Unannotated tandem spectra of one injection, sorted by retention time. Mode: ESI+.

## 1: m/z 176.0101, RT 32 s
95.0087:100 116.0053:75 86.0046:49 146.0087:34 104.0150:31 86.9946:14 107.0001:14 77.9899:11 137.0029:8 95.9952:6

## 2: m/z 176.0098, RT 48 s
95.0097:100 86.0027:63 116.0069:61 104.0142:49 125.0130:31 146.0081:18 86.9940:18 76.9997:16 97.9946:13 107.9898:12

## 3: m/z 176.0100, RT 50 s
95.0087:100 116.0056:61 104.0149:41 86.0038:35 125.0110:12 96.0092:11 103.9965:10 86.9929:7 118.0317:6 95.9863:6

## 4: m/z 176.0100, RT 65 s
95.0093:100 86.0039:31 104.0149:26 116.0064:20 86.9945:15 115.9893:5 137.0078:5 109.9897:4 96.0082:4 100.9801:4

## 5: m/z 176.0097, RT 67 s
95.0085:100 104.0137:90 116.0062:71 86.0051:70 96.0084:28 76.9977:15 146.0069:13 109.9827:9 107.0002:7 147.0059:7

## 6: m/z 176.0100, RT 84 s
95.0098:100 86.0035:45 104.0149:37 86.9948:18 95.9980:15 146.0058:13 116.0048:11 97.0054:8 107.9898:8 109.9888:7

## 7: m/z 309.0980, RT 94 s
163.0393:100 135.0467:64 145.0306:40 164.0403:18 214.0898:12 89.0399:12 136.0521:11 117.0264:10 152.9487:10 146.0135:9

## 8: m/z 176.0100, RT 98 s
95.0089:100 116.0078:67 86.0032:58 104.0149:53 95.9999:32 146.0066:20 125.0095:14 76.9992:13 86.0376:12 117.9979:11

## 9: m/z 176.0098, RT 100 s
95.0102:100 86.0021:94 104.0148:93 116.0069:67 146.0100:26 95.9973:18 77.0002:16 125.0084:16 97.0029:13 86.8950:11

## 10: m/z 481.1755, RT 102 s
79.0214:100 115.0389:32 264.0573:16 217.0523:15 98.0354:13 259.0788:12 159.0851:12 250.0858:9 97.0287:9 253.1100:8

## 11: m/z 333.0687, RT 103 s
163.0405:100 185.0139:39 264.0591:28 227.0269:25 245.0366:23 167.0017:21 135.0438:19 255.0547:17 98.9751:11 132.9854:10

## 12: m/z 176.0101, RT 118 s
86.0050:100 95.0081:92 104.0143:71 116.0054:54 125.0106:27 86.9943:24 107.0049:13 146.0073:12 97.0063:11 120.0048:9

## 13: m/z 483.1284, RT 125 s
405.1130:100 332.0843:51 273.0292:28 341.0828:23 85.0275:20 163.0366:19 129.0522:18 406.1079:18 257.0352:15 259.0569:14

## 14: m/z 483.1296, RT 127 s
405.1169:100 163.0386:38 273.0273:28 85.0266:24 137.0591:23 341.0908:23 237.0208:20 332.0877:16 219.0037:12 164.0439:11

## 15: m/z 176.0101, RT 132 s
95.0090:100 86.0027:58 104.0140:38 116.0056:33 107.0008:30 146.0111:21 125.0104:17 95.9983:13 77.9878:7 97.0045:7

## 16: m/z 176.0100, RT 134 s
95.0105:100 116.0058:57 86.0037:54 104.0147:28 105.0144:17 146.0060:13 125.0095:11 103.9810:7 138.9998:6 118.0021:6

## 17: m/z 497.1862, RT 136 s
205.0863:100 167.0697:88 173.0601:61 190.0614:59 217.0873:49 145.0633:34 79.0211:22 235.0968:21 265.1101:15 330.1113:14

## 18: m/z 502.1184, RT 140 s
147.0433:100 379.0305:30 361.0250:24 399.0876:21 119.0489:13 390.0861:13 149.1350:11 205.1962:9 403.0412:8 343.0063:8

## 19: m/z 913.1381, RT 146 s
595.0770:100 371.0428:41 757.1102:27 596.0793:21 433.0482:20 353.0317:19 389.0566:19 227.0258:12 577.0730:11 775.1205:11

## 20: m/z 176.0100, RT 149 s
95.0100:100 104.0138:34 116.0070:31 86.0042:22 86.9955:17 125.0111:14 107.0011:13 146.0066:7 118.0002:6 87.9969:6

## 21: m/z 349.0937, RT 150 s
319.0462:100 349.0953:54 276.0265:39 291.0531:24 248.0371:21 334.0699:20 301.0351:20 292.0582:12 320.0506:10 192.0470:8

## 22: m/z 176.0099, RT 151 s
95.0092:100 104.0143:45 116.0068:27 86.0056:20 125.0130:8 77.9890:7 76.9972:7 146.0085:7 86.9892:7 94.9781:4

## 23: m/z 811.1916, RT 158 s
521.1097:100 323.0571:89 295.0616:77 139.0393:75 181.0508:48 135.0445:34 163.0399:26 522.1135:23 277.0493:15 296.0646:14

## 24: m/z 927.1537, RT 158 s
609.0919:100 371.0450:34 353.0356:33 610.0953:22 771.1306:20 591.0822:12 245.0328:11 325.0406:9 389.0566:9 772.1274:7

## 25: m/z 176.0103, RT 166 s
95.0097:100 116.0077:41 86.0029:33 96.0060:27 76.9962:19 104.0165:19 86.9941:11 146.0054:8 107.0006:7 77.9906:5

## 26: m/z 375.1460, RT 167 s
197.0822:100 167.0704:27 154.0621:19 136.0537:17 182.0600:16 111.0445:15 167.0327:14 169.0877:10 147.0462:9 139.0395:8

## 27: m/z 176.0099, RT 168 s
95.0098:100 116.0067:47 86.0045:35 104.0143:32 146.0074:17 125.0126:10 96.0078:8 118.0022:6 77.9904:6 108.0040:5

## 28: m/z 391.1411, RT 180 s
179.0719:100 391.1393:56 151.0762:54 197.0828:24 207.0661:23 140.0449:17 181.0497:17 153.0541:16 209.0815:16 155.0703:13

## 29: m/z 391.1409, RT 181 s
179.0707:100 391.1404:91 151.0748:88 207.0634:48 181.0494:46 136.0524:32 183.0643:25 210.0883:25 163.0401:22 208.0701:21

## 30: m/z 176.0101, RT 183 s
95.0094:100 86.0040:49 104.0156:49 116.0063:25 125.0120:13 146.0082:13 97.0017:9 95.9999:7 90.9827:5 90.9287:5

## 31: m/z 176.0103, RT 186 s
95.0088:100 86.0046:61 116.0067:42 104.0141:28 95.9972:21 146.0078:19 86.9949:12 137.0001:9 107.0008:8 76.9996:7

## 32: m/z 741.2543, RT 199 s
397.1254:100 367.1173:79 398.1292:17 368.1201:14 415.1347:11 385.1238:10 416.1450:5 397.0806:4 386.1310:3 405.6504:2

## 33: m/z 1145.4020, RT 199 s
397.1281:100 415.1396:22 398.1314:18 416.1370:3 397.0587:3 771.2538:2

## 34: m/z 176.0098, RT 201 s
95.0087:100 116.0042:32 104.0161:29 86.0030:27 86.9955:26 125.0104:16 77.0012:13 146.0045:11 78.9914:7 116.1528:7

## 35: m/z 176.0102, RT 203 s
95.0079:100 86.0034:56 116.0057:32 104.0147:28 76.9983:17 146.0068:17 86.9963:13 117.0036:11 125.0124:9 96.9169:8

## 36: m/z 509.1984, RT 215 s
255.1030:100 151.0387:60 131.0496:58 103.0538:22 213.0912:17 123.0465:12 170.0657:10 256.1008:10 177.0548:9 132.0546:8

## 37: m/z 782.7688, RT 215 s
201.0304:100 347.0834:67 255.1043:66 151.0365:57 205.0337:52 410.1411:41 192.0255:39 251.0192:38 419.1363:35 244.0582:33

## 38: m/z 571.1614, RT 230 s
571.1621:100 498.0929:22 556.1374:12 399.0858:11 514.1254:10 470.1025:8 516.1150:7 472.1162:6 499.0860:6 496.1074:5

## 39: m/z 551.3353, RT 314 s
361.1918:100 417.2609:97 473.3212:86 249.0670:46 305.1314:29 474.3232:27 305.1098:22 361.1626:14 306.1283:13 305.2548:13

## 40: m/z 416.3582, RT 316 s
79.0220:100 338.3414:69 303.3108:20 321.3138:14 163.1466:11 111.1170:9 95.0830:9 125.0949:8 135.1199:8 97.1013:7

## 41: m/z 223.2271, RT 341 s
150.1379:100 149.1342:40 107.0832:36 91.0541:17 206.1976:17 105.0422:16 223.2274:16 108.0866:14 122.1041:10 80.0573:10

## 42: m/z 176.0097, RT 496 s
95.0100:100 86.0033:38 116.0056:37 104.0144:22 146.0071:20 86.9904:11 95.9974:10 117.0108:7 125.0155:5 100.9838:4

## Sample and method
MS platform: Maxis II HD Bruker q-TOF
Study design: A spectral library of natural product standards from the NIH NGC collection, analysed by untargeted LC-MS/MS in positive ionization mode. Each run is a pooled well of pure compounds from a 96-well plate, so there are no experimental groups to compare.
This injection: run type: standard; material: 6-methoxy-2-phenyl-2,3-dihydrochromen-4-one
Title: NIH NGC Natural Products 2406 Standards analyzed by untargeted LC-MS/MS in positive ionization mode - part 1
